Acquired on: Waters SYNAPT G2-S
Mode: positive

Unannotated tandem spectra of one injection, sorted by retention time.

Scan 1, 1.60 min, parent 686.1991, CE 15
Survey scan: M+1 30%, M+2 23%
[147.0660,57]; [207.0323,42]; [209.0298,37]; [221.0852,73]; [222.0872,22]; [223.0806,34]; [266.9996,47]; [268.9942,24]; [281.0539,33]; [341.0164,86]; [342.0182,100]; [343.0116,63]; [343.0206,29]; [344.0152,22]; [355.0663,28]; [355.0743,20]; [356.0701,38]; [357.0682,32]; [429.0880,54]; [430.0858,49]; [431.0822,48]; [686.1980,32]

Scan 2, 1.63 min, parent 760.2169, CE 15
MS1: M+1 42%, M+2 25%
[147.0673,34]; [207.0329,15]; [221.0856,44]; [222.0858,14]; [223.0810,10]; [266.9980,10]; [267.9980,10]; [281.0506,100]; [282.0456,24]; [282.0536,56]; [283.0478,41]; [326.9642,10]; [341.0172,38]; [342.0158,35]; [343.0122,24]; [343.0222,11]; [355.0663,13]; [357.0660,17]; [416.0321,18]; [503.1060,10]; [505.1116,13]; [760.2101,14]

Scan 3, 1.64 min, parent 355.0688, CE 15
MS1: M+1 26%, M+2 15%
[116.0565,18]; [160.9033,10]; [178.9689,9]; [191.0838,11]; [206.1852,10]; [224.9506,10]; [236.9239,10]; [239.9310,17]; [250.9685,70]; [251.9693,27]; [252.9656,31]; [266.9937,23]; [266.9996,100]; [268.0020,24]; [268.9815,14]; [282.2737,13]; [285.0105,19]; [294.2798,13]; [309.2901,10]; [324.3203,15]; [324.9875,10]; [341.0197,31]

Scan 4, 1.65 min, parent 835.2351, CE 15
[147.0661,34]; [221.0839,42]; [222.0824,16]; [223.0870,18]; [267.0008,45]; [268.0027,28]; [268.9921,27]; [281.0429,21]; [281.0532,52]; [282.0502,56]; [283.0468,72]; [307.1158,15]; [341.0193,40]; [342.0161,31]; [343.0204,41]; [355.0572,20]; [355.0682,73]; [356.0734,67]; [357.0663,100]; [358.0636,51]; [429.0836,18]; [835.2417,65]

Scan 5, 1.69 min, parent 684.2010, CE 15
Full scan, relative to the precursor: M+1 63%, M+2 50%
[147.0655,17]; [207.0321,36]; [208.0320,8]; [221.0842,62]; [222.0894,12]; [266.9991,29]; [281.0497,41]; [282.0511,11]; [324.9869,16]; [341.0180,100]; [342.0183,44]; [343.0128,16]; [355.0629,9]; [355.0709,29]; [356.0707,14]; [357.0665,7]; [400.9859,13]; [429.0869,45]; [430.0894,12]; [431.0852,8]; [684.1976,17]; [684.2073,7]

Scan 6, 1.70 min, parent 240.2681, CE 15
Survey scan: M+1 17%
[107.0759,11]; [111.0909,15]; [124.0956,12]; [126.0909,14]; [130.0299,12]; [135.0864,13]; [140.9671,15]; [154.0645,15]; [156.0993,9]; [158.9781,10]; [160.0903,7]; [171.0954,16]; [180.0569,7]; [183.1127,6]; [184.0324,8]; [193.0208,6]; [194.0189,7]; [194.1779,12]; [204.1752,20]; [223.1383,7]; [224.2202,12]; [240.2659,100]

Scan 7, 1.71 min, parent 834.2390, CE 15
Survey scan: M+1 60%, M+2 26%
[147.0662,21]; [149.0437,15]; [207.0322,21]; [221.0838,65]; [222.0851,19]; [267.0002,31]; [268.0008,23]; [281.0515,100]; [282.0508,46]; [283.0445,17]; [283.0528,25]; [341.0118,17]; [341.0208,17]; [342.0218,18]; [355.0663,71]; [355.0740,35]; [356.0704,74]; [357.0666,55]; [400.9846,15]; [401.9811,15]; [415.0365,16]; [834.2359,23]

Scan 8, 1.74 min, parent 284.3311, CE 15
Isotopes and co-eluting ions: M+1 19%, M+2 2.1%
[240.2314,1]; [284.3312,100]

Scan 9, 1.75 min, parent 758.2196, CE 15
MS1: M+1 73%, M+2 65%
[147.0657,26]; [148.0690,5]; [149.0459,8]; [207.0329,20]; [221.0840,28]; [221.0888,14]; [267.0004,14]; [281.0507,100]; [282.0511,26]; [283.0490,17]; [324.9861,12]; [326.9656,17]; [327.9679,6]; [341.0173,53]; [342.0175,20]; [355.0660,13]; [355.0737,11]; [415.0385,16]; [429.0876,13]; [503.1060,12]; [505.1053,5]; [758.2239,9]

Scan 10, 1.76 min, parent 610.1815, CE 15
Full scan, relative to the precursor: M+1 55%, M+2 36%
[147.0646,16]; [148.0658,8]; [207.0302,7]; [221.0830,39]; [221.0883,22]; [265.0218,7]; [266.9985,71]; [267.9984,13]; [268.9968,6]; [281.0513,37]; [282.0505,13]; [283.0486,11]; [326.9667,14]; [355.0689,100]; [356.0685,26]; [356.0770,14]; [357.0664,14]; [358.0678,6]; [400.9841,23]; [401.9774,9]; [402.9810,10]; [415.0369,9]

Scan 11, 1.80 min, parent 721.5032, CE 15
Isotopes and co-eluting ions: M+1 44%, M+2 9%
[112.8953,100]; [114.8938,25]; [140.1071,20]; [190.0943,28]; [228.1553,33]; [283.2621,22]; [296.7326,22]; [316.2243,21]; [353.0964,40]; [366.6957,27]; [478.8560,29]; [509.1394,22]; [509.1902,34]; [550.8079,25]; [563.8118,21]; [602.6651,27]; [633.8053,52]; [653.4092,33]; [654.9352,22]; [704.4200,28]; [710.3876,24]; [721.5034,51]

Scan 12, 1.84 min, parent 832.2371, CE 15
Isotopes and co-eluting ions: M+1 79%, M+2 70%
[147.0653,10]; [147.0689,9]; [149.0465,10]; [207.0284,10]; [207.0346,8]; [221.0849,65]; [225.0453,10]; [266.9988,28]; [281.0508,88]; [282.0450,6]; [282.0543,12]; [283.0493,9]; [326.9678,8]; [341.0167,39]; [355.0694,100]; [356.0675,42]; [357.0692,17]; [400.9843,13]; [415.0348,21]; [416.0341,5]; [460.9510,7]; [832.2330,15]

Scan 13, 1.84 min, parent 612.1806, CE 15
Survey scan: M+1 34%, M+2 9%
[147.0662,18]; [149.0449,18]; [221.0843,77]; [222.0822,19]; [223.0798,17]; [267.0002,96]; [268.0014,41]; [268.9964,88]; [281.0490,27]; [282.0499,61]; [283.0543,25]; [326.9641,25]; [328.9570,22]; [343.0153,15]; [355.0675,100]; [356.0640,34]; [356.0735,61]; [357.0667,70]; [357.0768,20]; [358.0691,15]; [402.9812,15]; [403.0677,16]

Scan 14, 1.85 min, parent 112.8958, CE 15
[107.7761,100]

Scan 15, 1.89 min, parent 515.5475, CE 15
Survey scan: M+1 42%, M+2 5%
[240.2644,4]; [240.2749,3]; [258.2789,100]; [259.2817,19]; [281.0444,3]; [286.3145,4]; [363.7046,5]; [422.4633,3]; [422.4739,8]; [423.4709,14]; [515.5406,10]

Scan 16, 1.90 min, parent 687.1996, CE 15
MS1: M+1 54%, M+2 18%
[207.0328,70]; [209.0368,52]; [255.2302,46]; [266.9966,71]; [268.9987,83]; [281.0494,41]; [282.0556,34]; [325.9879,62]; [341.0133,89]; [341.0208,91]; [342.0175,100]; [343.0160,96]; [344.0109,65]; [355.0583,40]; [356.0689,32]; [403.9811,62]; [431.0880,98]; [432.0876,93]; [557.1657,37]; [613.2383,40]; [669.2903,59]; [687.2031,36]

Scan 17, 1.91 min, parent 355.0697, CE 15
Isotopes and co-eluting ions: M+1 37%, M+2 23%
[119.0848,16]; [125.0835,13]; [133.0639,12]; [144.0930,13]; [171.0932,13]; [186.1203,18]; [202.8926,12]; [250.9659,53]; [250.9743,17]; [266.9991,100]; [268.0010,28]; [268.9988,43]; [272.1410,15]; [274.8494,19]; [296.2919,39]; [297.2933,19]; [298.3119,15]; [307.2081,16]; [341.0197,18]; [341.2038,16]; [350.4335,16]; [355.0667,22]

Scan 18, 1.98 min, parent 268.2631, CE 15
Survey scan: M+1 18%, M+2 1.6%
[134.1187,52]; [151.1231,100]; [151.1359,73]; [152.1024,65]; [176.1317,67]; [188.0626,54]; [193.1374,58]; [194.1522,54]; [210.1278,54]; [214.0714,65]; [216.1252,58]; [224.9139,69]; [227.0827,52]; [249.1938,88]; [250.1966,58]; [251.1260,50]; [251.1855,98]; [252.2052,48]; [253.1325,60]; [255.1847,71]; [257.1435,63]; [268.2654,99]

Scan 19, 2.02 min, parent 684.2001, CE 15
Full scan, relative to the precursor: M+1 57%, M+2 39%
[147.0622,7]; [147.0670,22]; [149.0444,8]; [207.0321,27]; [221.0851,22]; [240.8542,23]; [240.9560,11]; [266.9926,7]; [267.0007,17]; [281.0500,19]; [324.9876,13]; [341.0172,100]; [342.0166,26]; [343.0161,12]; [355.0675,23]; [356.0681,7]; [400.9812,12]; [406.2479,7]; [429.0863,45]; [430.0873,18]; [447.3354,24]; [684.1979,20]

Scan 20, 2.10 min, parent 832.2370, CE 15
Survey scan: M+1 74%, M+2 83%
[147.0657,27]; [149.0426,9]; [207.0305,8]; [209.0253,5]; [221.0831,41]; [222.0838,8]; [266.9983,24]; [267.9998,12]; [281.0474,30]; [281.0538,28]; [282.0517,13]; [283.0499,5]; [326.9665,19]; [341.0129,21]; [343.0226,6]; [355.0696,100]; [356.0700,59]; [357.0651,21]; [400.9796,8]; [415.0372,11]; [503.1040,5]; [832.2247,8]

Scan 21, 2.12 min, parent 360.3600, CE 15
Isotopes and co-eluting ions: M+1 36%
[115.0521,8]; [119.0855,13]; [120.0830,6]; [122.0987,4]; [136.1156,5]; [148.0166,4]; [183.0453,4]; [185.1187,7]; [217.0798,7]; [217.1521,4]; [226.9333,4]; [228.0157,5]; [240.2718,5]; [249.0664,4]; [263.0400,4]; [268.2989,100]; [268.8657,4]; [269.3015,8]; [315.1179,4]; [324.9893,5]; [343.1992,4]; [360.3622,87]

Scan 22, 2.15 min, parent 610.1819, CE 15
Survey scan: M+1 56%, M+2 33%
[147.0649,12]; [221.0836,44]; [222.0837,15]; [248.9908,5]; [266.9982,51]; [267.9940,5]; [268.0016,9]; [268.9820,5]; [268.9965,8]; [281.0497,68]; [326.9659,8]; [328.9561,5]; [355.0685,100]; [356.0700,26]; [357.0648,9]; [357.0737,9]; [358.0689,6]; [400.9832,25]; [401.9848,9]; [402.9803,8]; [415.0369,6]; [525.0596,4]

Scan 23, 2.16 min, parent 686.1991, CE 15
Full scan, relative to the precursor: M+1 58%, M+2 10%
[147.0661,39]; [207.0341,37]; [208.0328,21]; [221.0831,25]; [222.0858,24]; [225.0436,21]; [266.9970,21]; [267.9964,26]; [281.0474,22]; [283.0483,24]; [341.0112,21]; [341.0188,71]; [342.0138,26]; [342.0213,46]; [343.0065,29]; [343.0152,100]; [355.0694,42]; [357.0612,28]; [357.0689,23]; [430.0834,26]; [431.0863,44]; [686.1974,18]

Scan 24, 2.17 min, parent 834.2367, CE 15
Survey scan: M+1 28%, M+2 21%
[147.0659,45]; [207.0320,34]; [221.0838,61]; [222.0885,26]; [223.0813,27]; [266.9984,39]; [268.9954,14]; [281.0504,100]; [282.0536,44]; [283.0400,16]; [283.0493,29]; [341.0193,27]; [342.0240,11]; [343.0139,21]; [355.0702,95]; [356.0703,85]; [356.0789,18]; [357.0634,65]; [357.0689,41]; [358.0667,23]; [417.0376,11]; [834.2438,22]

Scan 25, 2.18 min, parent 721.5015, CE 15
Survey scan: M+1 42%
[112.8948,100]; [144.9284,65]; [173.1300,39]; [184.0703,85]; [188.1105,55]; [265.1740,40]; [306.1920,49]; [349.9530,36]; [377.3337,39]; [462.8994,51]; [466.9619,43]; [474.1903,39]; [495.2738,49]; [565.7313,40]; [579.3662,74]; [579.5295,42]; [586.0215,56]; [621.9741,74]; [653.5999,73]; [665.4636,49]; [695.4261,100]; [696.5411,100]

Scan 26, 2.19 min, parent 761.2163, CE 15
[147.0665,26]; [221.0805,20]; [221.0855,45]; [223.0860,22]; [268.9940,22]; [281.0500,95]; [282.0473,27]; [282.0561,20]; [283.0415,36]; [283.0472,100]; [326.9609,23]; [328.9650,25]; [341.0093,34]; [341.0172,60]; [342.0172,32]; [343.0135,35]; [343.0240,24]; [344.0188,24]; [355.0681,27]; [357.0675,38]; [417.0346,20]; [430.0840,31]

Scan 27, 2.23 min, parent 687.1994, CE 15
[147.0672,26]; [207.0334,23]; [209.0296,26]; [221.0823,29]; [221.0891,25]; [223.0809,22]; [268.9990,21]; [341.0102,41]; [341.0154,18]; [342.0193,50]; [343.0158,100]; [344.0196,21]; [355.0677,39]; [356.0662,26]; [357.0648,18]; [402.9796,27]; [429.0882,35]; [431.0837,51]; [432.0786,25]; [432.0884,28]; [433.0829,18]; [687.2002,20]

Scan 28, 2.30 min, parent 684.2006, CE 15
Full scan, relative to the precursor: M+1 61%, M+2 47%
[147.0664,15]; [207.0316,42]; [208.0346,6]; [221.0834,57]; [222.0869,12]; [266.9985,37]; [281.0510,23]; [282.0503,10]; [324.9837,8]; [325.9878,5]; [341.0160,100]; [341.0239,22]; [342.0168,41]; [343.0201,17]; [355.0710,43]; [356.0698,9]; [357.0683,7]; [400.9831,15]; [429.0885,52]; [430.0874,17]; [431.0897,14]; [684.1985,21]

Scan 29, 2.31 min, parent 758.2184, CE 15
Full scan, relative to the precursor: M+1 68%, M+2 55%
[147.0659,23]; [149.0455,10]; [207.0333,15]; [221.0836,29]; [267.0018,9]; [281.0506,100]; [282.0496,21]; [282.0584,8]; [283.0476,13]; [324.9858,7]; [326.9625,15]; [341.0171,42]; [342.0174,14]; [343.0162,7]; [355.0681,17]; [415.0294,10]; [415.0386,11]; [429.0875,15]; [430.0872,6]; [503.1061,10]; [504.1105,6]; [758.2162,9]

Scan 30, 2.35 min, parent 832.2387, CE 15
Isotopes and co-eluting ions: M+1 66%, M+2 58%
[147.0657,20]; [207.0318,9]; [208.0325,7]; [221.0849,43]; [222.0841,9]; [266.9983,27]; [267.9992,9]; [281.0519,69]; [282.0501,13]; [283.0466,7]; [326.9645,9]; [341.0154,21]; [355.0686,100]; [356.0694,21]; [356.0774,8]; [357.0685,13]; [400.9853,12]; [401.9841,8]; [415.0338,10]; [429.0890,9]; [503.1052,7]; [832.2391,10]

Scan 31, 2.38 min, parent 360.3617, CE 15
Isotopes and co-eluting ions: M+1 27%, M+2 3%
[117.0704,4]; [138.1682,5]; [160.9004,3]; [187.9577,4]; [233.9451,6]; [247.1358,3]; [248.1972,3]; [251.0413,4]; [254.1579,4]; [262.2195,3]; [268.2982,51]; [269.3054,13]; [270.3065,3]; [280.1572,6]; [290.1175,3]; [301.2029,3]; [322.2057,5]; [324.3741,5]; [327.9630,3]; [331.8327,5]; [343.0557,3]; [360.3603,100]

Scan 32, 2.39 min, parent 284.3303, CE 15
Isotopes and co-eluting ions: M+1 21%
[112.0765,4]; [117.0687,2]; [131.0584,2]; [142.9956,4]; [145.1019,4]; [153.0505,5]; [175.9113,3]; [176.1028,3]; [200.0503,3]; [205.9982,3]; [208.1998,4]; [214.1129,3]; [220.1318,3]; [224.9144,4]; [224.9308,6]; [240.2327,6]; [242.9847,4]; [250.9664,6]; [251.9701,7]; [268.1764,3]; [268.2978,3]; [284.3303,100]

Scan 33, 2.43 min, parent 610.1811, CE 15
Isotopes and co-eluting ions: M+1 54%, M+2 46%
[147.0652,32]; [221.0845,56]; [223.0809,7]; [241.9171,8]; [250.9695,12]; [265.0173,13]; [266.9988,97]; [267.9989,22]; [269.9987,6]; [281.0514,80]; [282.0511,13]; [283.0430,5]; [326.9670,7]; [355.0692,100]; [356.0685,43]; [357.0662,21]; [357.0769,6]; [400.9855,24]; [401.9836,12]; [402.9805,13]; [610.1749,6]; [610.1870,6]

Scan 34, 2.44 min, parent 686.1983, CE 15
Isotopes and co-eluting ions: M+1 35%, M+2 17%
[147.0669,43]; [207.0322,42]; [208.0336,19]; [221.0851,25]; [222.0823,30]; [266.9968,23]; [267.0028,20]; [268.0016,22]; [281.0484,44]; [282.0508,29]; [341.0195,93]; [342.0149,100]; [343.0087,49]; [343.0178,42]; [344.0128,22]; [355.0687,40]; [356.0694,26]; [357.0667,24]; [402.9795,23]; [429.0842,36]; [430.0847,37]; [431.0798,27]

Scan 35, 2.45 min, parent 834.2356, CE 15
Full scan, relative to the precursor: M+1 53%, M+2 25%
[147.0622,11]; [147.0669,18]; [149.0457,12]; [221.0837,56]; [223.0842,15]; [266.9997,32]; [267.9973,21]; [268.9965,10]; [281.0513,100]; [282.0491,25]; [282.0593,12]; [283.0481,24]; [327.9655,10]; [341.0143,21]; [342.0174,13]; [355.0686,96]; [356.0671,51]; [356.0771,13]; [357.0685,49]; [429.0862,13]; [834.2269,18]; [834.2444,11]

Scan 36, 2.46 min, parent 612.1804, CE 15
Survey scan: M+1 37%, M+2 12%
[109.1150,45]; [147.0637,47]; [221.0835,64]; [222.0844,25]; [223.0827,54]; [250.9678,23]; [267.0007,92]; [267.0151,25]; [267.9994,74]; [268.9936,87]; [281.0500,100]; [282.0479,35]; [283.0424,35]; [283.0525,30]; [283.2607,26]; [326.9674,24]; [355.0687,95]; [356.0671,58]; [357.0678,97]; [358.0696,37]; [402.9848,68]; [403.9793,23]

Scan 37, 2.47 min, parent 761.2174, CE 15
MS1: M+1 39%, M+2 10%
[147.0662,48]; [149.0637,18]; [207.0285,16]; [221.0852,33]; [222.0858,18]; [223.0832,21]; [267.9962,21]; [281.0505,100]; [282.0520,83]; [283.0443,33]; [283.0508,36]; [326.9677,27]; [328.9667,21]; [341.0165,83]; [342.0176,39]; [343.0121,51]; [343.0200,20]; [344.0159,33]; [417.0298,18]; [430.0896,25]; [504.1094,19]; [506.0999,22]

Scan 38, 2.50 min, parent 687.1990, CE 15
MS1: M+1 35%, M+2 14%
[112.8952,18]; [207.0329,33]; [209.0273,22]; [221.0816,53]; [222.0851,57]; [222.0907,18]; [223.0837,32]; [266.9966,28]; [268.9935,37]; [324.9853,22]; [326.9854,25]; [341.0087,18]; [341.0164,40]; [342.0111,18]; [342.0174,22]; [343.0148,100]; [344.0071,20]; [345.7348,19]; [357.0706,64]; [403.9801,21]; [431.0858,66]; [687.1970,22]

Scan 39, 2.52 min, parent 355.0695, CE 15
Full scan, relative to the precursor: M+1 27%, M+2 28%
[105.9366,22]; [143.0870,13]; [148.0986,15]; [178.9682,14]; [184.0836,10]; [188.1195,11]; [250.9662,100]; [250.9741,31]; [251.9653,18]; [252.9623,10]; [266.9986,98]; [268.0018,25]; [268.0226,11]; [268.9787,13]; [285.0019,25]; [288.2377,12]; [292.2618,19]; [301.1939,10]; [324.9854,14]; [325.2020,11]; [326.9616,19]; [339.1846,24]

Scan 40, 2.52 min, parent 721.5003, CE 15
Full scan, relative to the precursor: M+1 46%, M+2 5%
[111.0340,42]; [112.8956,88]; [140.1065,58]; [164.0597,51]; [176.8750,40]; [189.1306,51]; [284.7493,47]; [366.3435,68]; [393.1428,56]; [398.7629,42]; [439.3565,49]; [488.7337,58]; [552.0110,47]; [562.4786,46]; [614.1734,82]; [616.0823,61]; [620.0675,54]; [622.9405,54]; [654.8396,40]; [658.5977,100]; [681.8082,86]; [695.5743,53]

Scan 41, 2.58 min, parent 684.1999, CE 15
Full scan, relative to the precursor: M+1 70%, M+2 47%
[147.0625,9]; [147.0671,11]; [207.0307,20]; [208.0325,8]; [221.0833,31]; [221.0884,9]; [266.9989,29]; [281.0503,30]; [282.0502,10]; [324.9866,15]; [341.0166,100]; [342.0183,29]; [343.0188,13]; [355.0681,32]; [356.0681,9]; [400.9760,9]; [400.9847,14]; [429.0861,45]; [430.0871,20]; [431.0884,8]; [684.1928,9]; [684.2038,9]

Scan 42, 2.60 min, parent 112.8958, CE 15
[108.0671,100]

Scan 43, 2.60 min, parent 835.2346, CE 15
[147.0693,19]; [207.0328,24]; [221.0831,56]; [223.0797,16]; [266.9990,23]; [267.9975,22]; [269.0002,20]; [281.0509,63]; [282.0486,33]; [283.0468,59]; [283.0562,22]; [284.0470,26]; [285.0036,17]; [327.9600,23]; [328.9569,21]; [343.0184,24]; [355.0629,32]; [355.0696,100]; [356.0697,97]; [357.0625,24]; [357.0719,54]; [835.2399,41]

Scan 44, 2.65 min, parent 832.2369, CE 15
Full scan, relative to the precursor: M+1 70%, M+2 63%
[147.0654,20]; [207.0332,14]; [221.0848,36]; [222.0836,5]; [266.9981,21]; [281.0508,65]; [282.0489,18]; [282.0539,7]; [283.0493,8]; [326.9639,12]; [341.0163,23]; [342.0173,10]; [355.0688,100]; [356.0686,23]; [357.0672,20]; [400.9807,9]; [415.0282,4]; [416.0378,6]; [429.0898,8]; [503.1035,5]; [504.1033,4]; [832.2419,13]

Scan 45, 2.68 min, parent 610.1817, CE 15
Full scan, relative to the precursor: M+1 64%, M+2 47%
[147.0668,19]; [199.7816,13]; [221.0799,19]; [221.0860,30]; [222.0818,6]; [222.0881,10]; [250.9701,7]; [266.9988,89]; [268.0016,19]; [268.9959,6]; [281.0498,62]; [282.0477,9]; [282.0550,9]; [283.0463,7]; [326.9621,9]; [355.0687,100]; [356.0706,46]; [357.0679,19]; [400.9846,22]; [401.9821,18]; [416.0359,7]; [610.1813,12]

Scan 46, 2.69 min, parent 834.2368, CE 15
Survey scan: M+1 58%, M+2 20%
[147.0648,64]; [149.0442,16]; [207.0335,25]; [221.0853,87]; [222.0850,17]; [223.0795,15]; [266.9931,17]; [266.9993,46]; [281.0510,100]; [281.0563,34]; [282.0531,28]; [283.0502,36]; [326.9647,31]; [341.0175,30]; [355.0696,65]; [356.0661,35]; [356.0753,33]; [357.0706,70]; [358.0627,23]; [415.0313,15]; [416.0340,12]; [834.2277,31]

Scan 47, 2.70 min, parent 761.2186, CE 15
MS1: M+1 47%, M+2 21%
[147.0672,75]; [148.0649,20]; [149.0617,19]; [207.0342,51]; [221.0833,51]; [223.0809,35]; [267.0046,20]; [281.0462,79]; [281.0545,32]; [282.0526,85]; [283.0483,100]; [284.0493,44]; [328.9634,27]; [341.0052,19]; [341.0177,54]; [342.0185,32]; [343.0115,49]; [343.0249,45]; [357.0706,29]; [415.0371,24]; [432.0821,33]; [505.1013,39]

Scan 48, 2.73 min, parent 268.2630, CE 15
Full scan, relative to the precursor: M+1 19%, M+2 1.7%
[112.8971,8]; [137.0955,8]; [165.0688,14]; [173.0849,13]; [201.1252,14]; [207.9980,14]; [210.0472,8]; [210.1858,13]; [211.0575,20]; [211.1889,10]; [212.0269,11]; [216.1351,10]; [219.1305,9]; [224.0893,18]; [226.2555,19]; [240.1732,10]; [252.0854,19]; [253.9470,17]; [254.9439,8]; [256.1458,12]; [256.1709,9]; [268.2616,100]

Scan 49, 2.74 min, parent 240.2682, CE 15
[100.9346,26]; [108.0263,25]; [116.9336,25]; [119.0693,43]; [121.0999,18]; [140.9693,43]; [153.1079,22]; [155.1284,38]; [158.9760,35]; [182.9769,16]; [183.1124,48]; [184.0984,37]; [192.9812,36]; [197.1321,21]; [198.1040,27]; [198.1195,27]; [199.0937,22]; [201.0682,19]; [228.1743,24]; [240.2672,100]

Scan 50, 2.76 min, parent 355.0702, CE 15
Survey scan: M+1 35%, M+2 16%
[156.8920,29]; [181.0677,16]; [214.1498,19]; [222.9370,16]; [235.0649,18]; [242.7792,20]; [249.1796,21]; [250.9695,82]; [251.2238,17]; [251.9685,26]; [252.9514,25]; [252.9688,49]; [266.9959,92]; [267.0033,33]; [268.0046,23]; [268.9762,44]; [282.0187,19]; [284.1635,20]; [321.7744,18]; [339.1861,33]; [344.9591,19]; [345.2064,100]

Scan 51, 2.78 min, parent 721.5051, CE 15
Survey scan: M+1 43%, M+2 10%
[112.8963,96]; [124.1110,41]; [130.8399,46]; [268.7285,46]; [311.3056,39]; [312.7588,35]; [383.2067,49]; [388.2760,34]; [432.8254,50]; [433.1879,68]; [434.1342,35]; [464.3753,36]; [485.3922,34]; [537.1042,43]; [581.4604,62]; [592.2095,38]; [656.4357,45]; [661.3433,41]; [668.9020,54]; [681.5349,59]; [691.4843,68]; [721.5154,100]

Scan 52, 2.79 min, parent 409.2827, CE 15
[112.0758,46]; [125.9922,50]; [135.1143,52]; [139.9128,89]; [158.0743,41]; [162.8998,39]; [163.1219,41]; [165.0913,65]; [201.0843,61]; [214.1099,70]; [253.0955,61]; [254.1037,41]; [267.1359,52]; [268.2652,54]; [268.2774,43]; [268.3016,48]; [288.1190,46]; [329.2966,46]; [351.2747,78]; [355.1980,61]; [367.1049,100]; [394.3581,59]

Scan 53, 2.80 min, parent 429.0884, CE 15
[105.0688,11]; [131.0338,24]; [147.0649,68]; [148.0637,17]; [149.0430,32]; [207.0340,23]; [233.8746,14]; [309.2821,11]; [311.2957,78]; [312.2997,23]; [313.8729,13]; [316.3277,100]; [324.3287,15]; [324.9873,54]; [325.9880,28]; [327.9626,13]; [341.0133,21]; [341.0190,29]; [342.0195,22]; [386.3816,14]; [398.8201,11]; [400.1181,17]

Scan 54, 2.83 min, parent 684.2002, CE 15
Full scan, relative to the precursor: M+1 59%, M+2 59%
[147.0654,30]; [207.0336,39]; [221.0845,42]; [222.0854,9]; [266.9975,20]; [267.0025,15]; [267.9988,9]; [281.0520,36]; [282.0501,9]; [324.9862,18]; [341.0170,100]; [342.0169,45]; [343.0175,13]; [355.0707,46]; [356.0675,12]; [400.9796,9]; [400.9881,8]; [429.0865,51]; [430.0880,17]; [431.0872,16]; [684.1926,10]; [684.2104,13]

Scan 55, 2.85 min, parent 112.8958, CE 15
[100.5551,100]

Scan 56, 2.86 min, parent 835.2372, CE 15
[147.0666,41]; [149.0476,23]; [221.0841,61]; [222.0822,36]; [222.0885,31]; [223.0865,21]; [266.9982,49]; [281.0496,100]; [283.0481,66]; [283.0559,24]; [342.0180,22]; [343.0159,28]; [355.0680,96]; [355.0762,28]; [356.0683,93]; [357.0629,36]; [357.0692,96]; [357.0783,22]; [358.0708,22]; [417.0341,27]; [816.7338,23]; [835.2495,25]

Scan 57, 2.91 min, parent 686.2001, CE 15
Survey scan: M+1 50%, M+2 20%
[147.0649,21]; [149.0434,16]; [207.0314,60]; [209.0306,19]; [221.0825,38]; [222.0864,20]; [267.9993,18]; [268.9954,19]; [281.0536,26]; [282.0555,22]; [341.0171,100]; [342.0191,74]; [343.0164,67]; [355.0665,19]; [356.0668,22]; [357.0668,31]; [429.0815,29]; [430.0805,18]; [430.0912,48]; [431.0815,40]; [432.0844,17]; [686.2002,17]

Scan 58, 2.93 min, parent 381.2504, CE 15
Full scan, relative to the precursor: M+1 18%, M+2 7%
[114.8952,29]; [150.0251,27]; [152.0634,60]; [169.0794,32]; [171.0953,30]; [171.1037,27]; [202.0835,27]; [236.8883,57]; [240.2260,47]; [240.2336,57]; [241.2332,55]; [248.2301,39]; [256.1073,29]; [324.1781,42]; [324.9830,48]; [324.9937,59]; [327.0807,68]; [327.2269,29]; [341.0099,100]; [341.0177,62]; [342.3134,29]; [381.2500,45]

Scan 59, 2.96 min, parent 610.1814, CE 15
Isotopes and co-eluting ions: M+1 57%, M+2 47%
[147.0651,30]; [149.0452,7]; [221.0842,44]; [223.0798,5]; [223.0856,6]; [265.0191,10]; [266.9987,76]; [267.9982,10]; [268.9937,9]; [281.0508,41]; [282.0476,11]; [283.2622,8]; [326.9668,9]; [327.9655,8]; [355.0689,100]; [356.0703,28]; [357.0693,21]; [400.9821,25]; [401.9872,5]; [415.0293,6]; [416.0347,7]; [610.1823,16]

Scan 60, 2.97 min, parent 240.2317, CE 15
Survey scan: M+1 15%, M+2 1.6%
[100.9389,21]; [108.0703,18]; [110.0812,11]; [116.9298,18]; [121.0762,22]; [136.0752,15]; [140.9683,16]; [146.0993,15]; [147.0302,19]; [158.0109,13]; [158.9763,24]; [158.9820,7]; [167.0600,17]; [173.0965,22]; [176.1090,14]; [179.1524,12]; [184.1065,12]; [203.1614,44]; [209.0838,12]; [235.1870,14]; [240.2347,100]
